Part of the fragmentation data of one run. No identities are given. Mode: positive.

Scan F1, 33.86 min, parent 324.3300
strong (>30%): 324.326 307.311 289.332
medium (5-30%): 306.259 282.307 254.288 240.256 226.172
weak (<5%): 268.299 212.190

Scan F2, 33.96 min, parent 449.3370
strong (>30%): 431.444
medium (5-30%): 432.324 413.474 393.409 391.448 389.386 375.437
weak (<5%): 433.180 403.479 151.186

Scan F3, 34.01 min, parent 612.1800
strong (>30%): 357.067 356.070 355.069
medium (5-30%): 417.035 301.058 299.061 285.009 239.094 221.084 149.045

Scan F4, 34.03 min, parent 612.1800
strong (>30%): 357.056 356.064 355.045
medium (5-30%): 595.383 594.514 579.253
weak (<5%): 556.538 373.083 371.179 281.003

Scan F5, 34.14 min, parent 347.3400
strong (>30%): 329.328 203.224 175.091 149.103 135.035
medium (5-30%): 245.286 231.152 207.221 163.161 123.071

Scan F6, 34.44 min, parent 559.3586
strong (>30%): 541.508 503.397
medium (5-30%): 542.412 540.658 523.439 502.419 501.566 499.393 447.326
weak (<5%): 524.531

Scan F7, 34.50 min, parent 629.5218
strong (>30%): 629.521 517.397
medium (5-30%): 543.461 475.399 431.336
weak (<5%): 614.498 487.399 461.335 363.274

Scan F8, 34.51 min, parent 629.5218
strong (>30%): 517.463
medium (5-30%): 543.526 487.476 475.508 461.413 431.404
weak (<5%): 518.158 364.331

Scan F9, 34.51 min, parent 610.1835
strong (>30%): 355.070
medium (5-30%): 418.995 415.036 400.984 299.061 285.009 281.051 239.095 221.084 149.045

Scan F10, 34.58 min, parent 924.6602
strong (>30%): 227.200
medium (5-30%): 283.263 171.138

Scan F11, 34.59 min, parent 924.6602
strong (>30%): 227.182
medium (5-30%): 907.778 283.244
weak (<5%): 906.808 255.211 227.991

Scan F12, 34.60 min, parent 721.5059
strong (>30%): 184.073
medium (5-30%): 437.203 185.077
weak (<5%): 550.100 227.200 125.000

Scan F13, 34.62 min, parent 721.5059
strong (>30%): 704.546 703.509 663.601 661.476 606.680 571.503 184.177
medium (5-30%): 662.525 645.701 609.507

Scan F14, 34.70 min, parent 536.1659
strong (>30%): 415.036 299.061 281.051 149.045
medium (5-30%): 359.028 344.976 341.017 223.063 221.084 167.055

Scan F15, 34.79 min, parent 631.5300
strong (>30%): 519.449 518.526
medium (5-30%): 545.544 544.545 517.540 489.508 477.476 476.489 433.425 432.415

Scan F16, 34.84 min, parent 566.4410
strong (>30%): 549.612 548.514 369.449
medium (5-30%): 531.512 530.644 511.454 508.441 507.359 506.448 435.438

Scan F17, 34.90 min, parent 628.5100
strong (>30%): 543.546 517.449 475.439 431.388
medium (5-30%): 614.588 557.530 500.481 487.442 461.362 364.272

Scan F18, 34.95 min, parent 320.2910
strong (>30%): 303.275 302.339
medium (5-30%): 284.826 278.272 241.225 164.191 151.147 137.179 123.109 109.046

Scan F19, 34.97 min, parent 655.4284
strong (>30%): 638.489 637.495 599.349 595.471
medium (5-30%): 636.797 620.555 597.547 581.453 543.448 524.753

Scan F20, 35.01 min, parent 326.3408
strong (>30%): 309.364
medium (5-30%): 251.012
weak (<5%): 310.361

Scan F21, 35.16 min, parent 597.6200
strong (>30%): 579.417 505.336 489.365 300.284 299.281 298.276
medium (5-30%): 580.539 487.309 475.352 251.104

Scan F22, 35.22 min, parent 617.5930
strong (>30%): 600.551 599.658 320.359 255.254 227.206
medium (5-30%): 608.871 559.426 557.489 529.451 487.476

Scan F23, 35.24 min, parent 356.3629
strong (>30%): 356.361 338.335
medium (5-30%): 339.258 300.278 296.269 295.330 269.017 267.972
weak (<5%): 340.205 325.210

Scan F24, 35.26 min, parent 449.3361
strong (>30%): 431.428
medium (5-30%): 419.456 417.469 393.324 391.267 389.311 349.335 333.315 123.037
weak (<5%): 407.407

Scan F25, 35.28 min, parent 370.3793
strong (>30%): 355.132 353.362
medium (5-30%): 336.356 335.311 259.225 241.127 129.086
weak (<5%): 315.300 203.135 147.051

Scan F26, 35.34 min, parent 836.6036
strong (>30%): 227.170
medium (5-30%): 819.575 651.663
weak (<5%): 777.738 749.681 487.357

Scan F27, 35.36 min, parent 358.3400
strong (>30%): 340.356 298.320 296.330
medium (5-30%): 341.177 313.320 299.243

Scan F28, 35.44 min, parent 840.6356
strong (>30%): 227.167
medium (5-30%): 823.681 655.686 359.294 227.793
weak (<5%): 822.619 271.263

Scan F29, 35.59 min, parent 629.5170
strong (>30%): 518.470
medium (5-30%): 544.559 517.474 488.446 476.429 432.392 431.333
weak (<5%): 612.650 475.526

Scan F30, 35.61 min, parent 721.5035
strong (>30%): 184.073
medium (5-30%): 496.303 369.349 310.281 309.277 213.148 185.077
weak (<5%): 497.311 327.024 199.133

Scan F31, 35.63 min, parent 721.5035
strong (>30%): 709.566 704.537 703.632 702.755 672.539 663.617 661.535
medium (5-30%): 609.544 591.641 309.305

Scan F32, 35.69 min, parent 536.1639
strong (>30%): 415.036 299.062 281.051 149.045
medium (5-30%): 359.028 344.976 341.018 223.063 221.084 167.055

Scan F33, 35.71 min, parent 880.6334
strong (>30%): 227.200
medium (5-30%): 283.263 171.138
weak (<5%): 255.231

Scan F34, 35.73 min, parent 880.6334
strong (>30%): 227.192
medium (5-30%): 863.793 862.821 793.714 283.293
weak (<5%): 255.322

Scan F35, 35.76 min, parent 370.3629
strong (>30%): 352.357
medium (5-30%): 325.329 324.326 314.341 95.086
weak (<5%): 340.357 109.101 97.101

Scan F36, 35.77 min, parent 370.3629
strong (>30%): 352.391
medium (5-30%): 353.283 335.386 314.358
weak (<5%): 334.305

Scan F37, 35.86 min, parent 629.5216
strong (>30%): 629.521 517.397
medium (5-30%): 543.461 475.398 431.336
weak (<5%): 614.498 557.479 487.398 461.335 363.274

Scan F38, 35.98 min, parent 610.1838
strong (>30%): 355.070
medium (5-30%): 418.995 415.036 400.985 299.062 285.010 281.051 239.095 221.084 149.045

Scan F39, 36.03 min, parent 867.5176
strong (>30%): 849.633 782.778 695.613 385.291
medium (5-30%): 809.736 780.659 682.799 621.555 483.403 227.186

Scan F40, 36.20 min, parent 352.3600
strong (>30%): 335.339 334.336 296.286
medium (5-30%): 316.359 294.346 282.346 268.269 254.180 212.234 198.244

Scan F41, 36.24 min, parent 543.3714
strong (>30%): 525.342 487.279
medium (5-30%): 526.382 508.495 499.321 498.449 485.402 483.365 467.785 283.163

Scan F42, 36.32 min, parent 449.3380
strong (>30%): 431.378
medium (5-30%): 433.188 432.269 419.428 417.443 393.158 391.422 389.289 379.465
weak (<5%): 151.124

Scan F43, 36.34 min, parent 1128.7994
strong (>30%): 1111.772 255.170
medium (5-30%): 885.669 857.794 227.135
weak (<5%): 1110.575 559.535 359.142 299.237

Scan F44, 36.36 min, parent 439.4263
strong (>30%): 421.352 379.293 183.170 156.081 138.044
medium (5-30%): 422.332 383.316 380.365 365.440 284.311

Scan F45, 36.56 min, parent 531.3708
strong (>30%): 513.469 475.392
medium (5-30%): 514.275 495.293 486.417 473.431 471.332 457.286 401.389 221.214

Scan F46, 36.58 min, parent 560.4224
strong (>30%): 543.474 542.495 541.541 502.563 473.402
medium (5-30%): 525.346 504.481 500.457 498.388 442.386

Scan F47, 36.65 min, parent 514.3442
strong (>30%): 514.344 458.281 402.219
weak (<5%): 326.188 270.125 252.115

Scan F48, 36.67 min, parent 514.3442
strong (>30%): 458.383
medium (5-30%): 402.319
weak (<5%): 497.441

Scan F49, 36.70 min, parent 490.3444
strong (>30%): 473.343 472.345 455.395
medium (5-30%): 446.249 434.316 427.181 420.268 402.190 401.219 371.172

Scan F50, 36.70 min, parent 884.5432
strong (>30%): 227.200 184.073
medium (5-30%): 797.507 727.311 640.436 402.205 341.306 283.265 255.231 161.919

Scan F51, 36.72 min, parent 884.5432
strong (>30%): 866.826 848.807 797.652 624.714
medium (5-30%): 825.689 810.758 799.694 783.636 624.063 283.327

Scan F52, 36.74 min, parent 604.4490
strong (>30%): 587.518 586.556 132.140
medium (5-30%): 568.763 546.613 545.500 544.404 519.374 492.566 459.556

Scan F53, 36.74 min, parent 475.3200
strong (>30%): 419.262 363.199 362.196
medium (5-30%): 475.326 418.257 361.192 306.133 109.101
weak (<5%): 307.137 123.117

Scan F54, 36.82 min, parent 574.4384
strong (>30%): 255.231 227.200 102.128
medium (5-30%): 283.262 256.235 228.204 199.169 102.092
weak (<5%): 417.253 133.086

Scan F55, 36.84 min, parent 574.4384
strong (>30%): 557.526 556.595 516.448 473.390 255.274 227.202
medium (5-30%): 555.683 518.618 517.475 515.544

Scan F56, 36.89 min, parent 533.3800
strong (>30%): 474.428 473.503
medium (5-30%): 524.857 516.510 515.514 475.549
weak (<5%): 514.687 459.498

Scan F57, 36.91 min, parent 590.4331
strong (>30%): 573.455
medium (5-30%): 572.518 571.875 555.090 532.481 530.569
weak (<5%): 545.522 474.476 473.441 379.257

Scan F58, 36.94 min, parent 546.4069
strong (>30%): 473.317 417.255 364.175 361.192
medium (5-30%): 420.237 363.171 307.108 291.232 247.206 133.086

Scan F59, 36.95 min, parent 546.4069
strong (>30%): 529.475 473.391
medium (5-30%): 528.545 527.549 490.459 476.573
weak (<5%): 511.423 489.568 487.497 417.230

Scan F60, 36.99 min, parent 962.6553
strong (>30%): 945.690 944.812 913.580 904.662 900.687 871.590 860.916 757.618 699.800 489.352

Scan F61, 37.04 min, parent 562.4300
strong (>30%): 544.551 467.200
medium (5-30%): 545.492 543.601 506.441 504.552 502.215 475.490 474.515 329.016

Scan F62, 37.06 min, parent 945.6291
strong (>30%): 473.378 417.317
medium (5-30%): 361.237

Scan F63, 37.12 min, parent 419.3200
strong (>30%): 363.199 362.196
medium (5-30%): 307.136 306.133 149.023
weak (<5%): 401.344 361.185 123.117

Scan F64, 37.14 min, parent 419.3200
strong (>30%): 363.226 275.065
medium (5-30%): 401.364 362.231 361.421 293.132 166.976 127.043
weak (<5%): 261.164 85.086

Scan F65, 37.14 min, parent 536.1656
strong (>30%): 415.036 299.062 281.051 149.045
medium (5-30%): 359.028 344.976 341.018 223.063 221.084 167.055

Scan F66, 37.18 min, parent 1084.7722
strong (>30%): 255.230 227.175
medium (5-30%): 1067.876 387.435
weak (<5%): 813.713 359.327

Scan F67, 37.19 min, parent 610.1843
strong (>30%): 355.070 285.009
medium (5-30%): 418.995 415.036 400.984 299.061 281.051 239.094 221.084 149.045

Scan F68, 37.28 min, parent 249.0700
strong (>30%): 132.088 118.129
medium (5-30%): 231.162

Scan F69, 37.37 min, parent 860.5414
strong (>30%): 843.756 842.682 801.701 774.621 773.640 675.694
medium (5-30%): 800.916 783.636 734.657 653.797

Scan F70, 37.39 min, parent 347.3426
strong (>30%): 329.285
medium (5-30%): 330.263 311.280 289.307 287.229 259.263 221.176 193.173 189.125 109.122

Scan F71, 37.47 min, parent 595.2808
strong (>30%): 578.178
medium (5-30%): 576.891 535.495 322.078 239.243
weak (<5%): 537.499

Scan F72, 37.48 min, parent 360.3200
strong (>30%): 305.183
medium (5-30%): 343.340 342.380
weak (<5%): 306.133

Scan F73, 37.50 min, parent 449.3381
strong (>30%): 431.394
medium (5-30%): 433.154 432.189 419.353 417.425 413.363 391.393 389.389
weak (<5%): 403.425 123.118

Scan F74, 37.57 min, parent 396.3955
strong (>30%): 378.367
medium (5-30%): 379.330 368.428 360.404 354.428 350.418 338.371 337.355 336.371 284.356

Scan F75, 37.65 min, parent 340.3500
strong (>30%): 323.375 322.382 305.350 304.370
medium (5-30%): 282.342
weak (<5%): 324.179 305.976

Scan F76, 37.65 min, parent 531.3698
strong (>30%): 488.321 418.327 347.179 264.912 123.117 123.080 121.101 111.118 109.101 95.086

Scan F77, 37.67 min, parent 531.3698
strong (>30%): 513.499 475.371
medium (5-30%): 514.539 499.552 473.463 471.486 459.462 457.473 419.436 418.360

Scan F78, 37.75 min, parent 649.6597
strong (>30%): 338.312 312.390
medium (5-30%): 632.640 631.682 593.458 591.636 589.704 575.494
weak (<5%): 603.668 561.478

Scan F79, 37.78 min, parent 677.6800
strong (>30%): 340.360 339.356 338.345
medium (5-30%): 659.633

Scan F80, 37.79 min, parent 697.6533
strong (>30%): 680.461 679.616 637.448 600.565 599.569
medium (5-30%): 639.512 638.484 567.038 360.260 323.321

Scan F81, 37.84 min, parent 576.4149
strong (>30%): 559.366 558.502 557.528
medium (5-30%): 518.602 517.463 516.366 489.381 475.448 360.397 309.324

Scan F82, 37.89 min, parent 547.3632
strong (>30%): 529.580
medium (5-30%): 530.473 528.627 511.573 491.488 490.460 489.475 487.529 473.472 459.405

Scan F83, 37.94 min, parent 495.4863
strong (>30%): 495.480 477.447
medium (5-30%): 478.484 463.714 459.464 448.702 439.317 437.369 436.378 435.436

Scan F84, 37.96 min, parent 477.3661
strong (>30%): 459.456
medium (5-30%): 460.402 458.558 445.445 421.379 419.367 418.160 417.346 405.454 209.139

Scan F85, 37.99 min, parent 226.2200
strong (>30%): 209.184 191.181 167.130
medium (5-30%): 168.119 166.105 156.151 142.166 86.088
weak (<5%): 127.099

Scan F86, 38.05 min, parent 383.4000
strong (>30%): 351.364 311.333 285.334
medium (5-30%): 365.360 355.374 327.077 324.333 310.329 284.331 99.044

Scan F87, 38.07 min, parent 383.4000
strong (>30%): 365.321 351.385 285.326
medium (5-30%): 366.432 355.379 325.214 323.246 311.318 295.188 284.327

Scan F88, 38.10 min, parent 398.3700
strong (>30%): 381.407 380.409
medium (5-30%): 368.446 366.405 352.409 338.410 299.291 267.283 199.149 128.044

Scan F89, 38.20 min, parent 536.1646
strong (>30%): 415.036 299.061 281.051 149.045
medium (5-30%): 359.028 344.976 341.017 223.063 221.084 167.055

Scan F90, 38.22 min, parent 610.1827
strong (>30%): 355.069 299.061 285.009 239.094 221.084 149.045
medium (5-30%): 418.995 400.984 344.976 281.051

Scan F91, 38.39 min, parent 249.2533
strong (>30%): 132.161 118.135

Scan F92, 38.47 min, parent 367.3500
strong (>30%): 367.355 349.319
medium (5-30%): 350.280 335.393 331.310 311.250 309.383 269.281 255.239 227.248

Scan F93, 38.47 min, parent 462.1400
strong (>30%): 444.386 402.169 392.230 372.105 362.059 275.315 137.097 123.117 109.101 97.065

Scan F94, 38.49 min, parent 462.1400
strong (>30%): 445.208
medium (5-30%): 446.184 444.500 443.490
weak (<5%): 427.386

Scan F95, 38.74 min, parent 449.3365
strong (>30%): 431.437
medium (5-30%): 432.376 417.501 413.436 407.416 393.230 391.390 389.402
weak (<5%): 433.354 361.428

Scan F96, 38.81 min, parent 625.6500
strong (>30%): 314.344 313.378 312.365
medium (5-30%): 607.481
weak (<5%): 608.386 569.521 341.360 314.977

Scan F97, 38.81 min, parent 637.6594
strong (>30%): 581.241 525.180
medium (5-30%): 637.664 513.445 469.127 431.227 393.087 337.024 163.075 106.890

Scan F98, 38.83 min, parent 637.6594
strong (>30%): 581.331 326.348
medium (5-30%): 629.300 620.423 619.519 582.317 312.361
weak (<5%): 579.562 577.499

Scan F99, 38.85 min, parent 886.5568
strong (>30%): 869.638 868.747 827.679 626.661
medium (5-30%): 826.818 809.554 799.640 760.579 701.660 509.342

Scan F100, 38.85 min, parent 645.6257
strong (>30%): 598.511 542.445 533.384 491.386
medium (5-30%): 630.489 582.604 532.376 190.991 133.086 109.102

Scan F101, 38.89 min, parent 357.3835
strong (>30%): 339.331 312.382 245.263
medium (5-30%): 340.197 321.201 313.243 283.825 269.240 133.081 114.992

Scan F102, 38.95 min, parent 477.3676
strong (>30%): 459.446
medium (5-30%): 460.327 458.724 445.268 441.493 421.347 419.466 417.402 415.357 403.357

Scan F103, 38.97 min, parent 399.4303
strong (>30%): 383.427 300.158 256.275 191.129
medium (5-30%): 341.302 340.246 299.301 273.336 232.265 201.239

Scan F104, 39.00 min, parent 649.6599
strong (>30%): 312.288
medium (5-30%): 632.585 631.473 593.469 591.543 589.578 575.557 338.398
weak (<5%): 617.534 184.036

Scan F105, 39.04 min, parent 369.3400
strong (>30%): 351.347 341.403 324.375 313.341
medium (5-30%): 327.218 295.294 277.340 125.157 123.098 97.126

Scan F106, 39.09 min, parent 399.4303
strong (>30%): 381.414 299.219 255.198 231.187
medium (5-30%): 382.379 353.406 273.266 269.174 199.067 129.051

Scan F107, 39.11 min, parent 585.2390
strong (>30%): 568.280 567.633
medium (5-30%): 566.427 340.036 211.172

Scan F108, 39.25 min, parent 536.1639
strong (>30%): 415.036 299.062 281.051 149.045
medium (5-30%): 359.028 344.976 341.017 223.063 221.084 167.055

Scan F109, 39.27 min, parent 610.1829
strong (>30%): 355.070
medium (5-30%): 418.995 415.036 400.984 299.062 285.009 281.051 239.095 221.084 149.045

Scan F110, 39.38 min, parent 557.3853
strong (>30%): 540.503 539.575 501.464
medium (5-30%): 548.895 538.593 522.489 521.290 499.432 497.363 469.525

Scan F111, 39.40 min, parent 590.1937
strong (>30%): 573.543 572.753
medium (5-30%): 571.781 531.470 530.539 529.667
weak (<5%): 554.705 553.993 449.650 417.513

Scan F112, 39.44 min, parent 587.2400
strong (>30%): 570.119
medium (5-30%): 568.719 211.167
weak (<5%): 570.890 527.298 341.999 212.192

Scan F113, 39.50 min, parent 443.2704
strong (>30%): 387.232
medium (5-30%): 425.296
weak (<5%): 426.353

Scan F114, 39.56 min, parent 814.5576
strong (>30%): 796.705 629.712
medium (5-30%): 814.548 797.685 756.683 727.592 716.742 607.679 208.015 184.088

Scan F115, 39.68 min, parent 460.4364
strong (>30%): 460.440 443.375 442.362 130.968
medium (5-30%): 425.377 404.304 383.352 191.171 167.117 112.979

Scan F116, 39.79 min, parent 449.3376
strong (>30%): 431.432
medium (5-30%): 433.250 432.489 413.486 393.461 391.444 389.385 361.376 165.059
weak (<5%): 375.406

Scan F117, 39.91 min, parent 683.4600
strong (>30%): 666.435 665.678 625.515 624.616 623.523 552.775 429.129
medium (5-30%): 664.905 355.142 341.163

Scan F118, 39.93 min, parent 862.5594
strong (>30%): 844.766 803.636 785.567
medium (5-30%): 845.805 802.788 775.732 736.628 696.589 693.564 655.631

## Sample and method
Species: Homo sapiens
MS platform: LTQ Orbitrap Velos
Treatment: icMERS-CoV infection
Material: primary lung fibroblasts
Time: 12 h
Method: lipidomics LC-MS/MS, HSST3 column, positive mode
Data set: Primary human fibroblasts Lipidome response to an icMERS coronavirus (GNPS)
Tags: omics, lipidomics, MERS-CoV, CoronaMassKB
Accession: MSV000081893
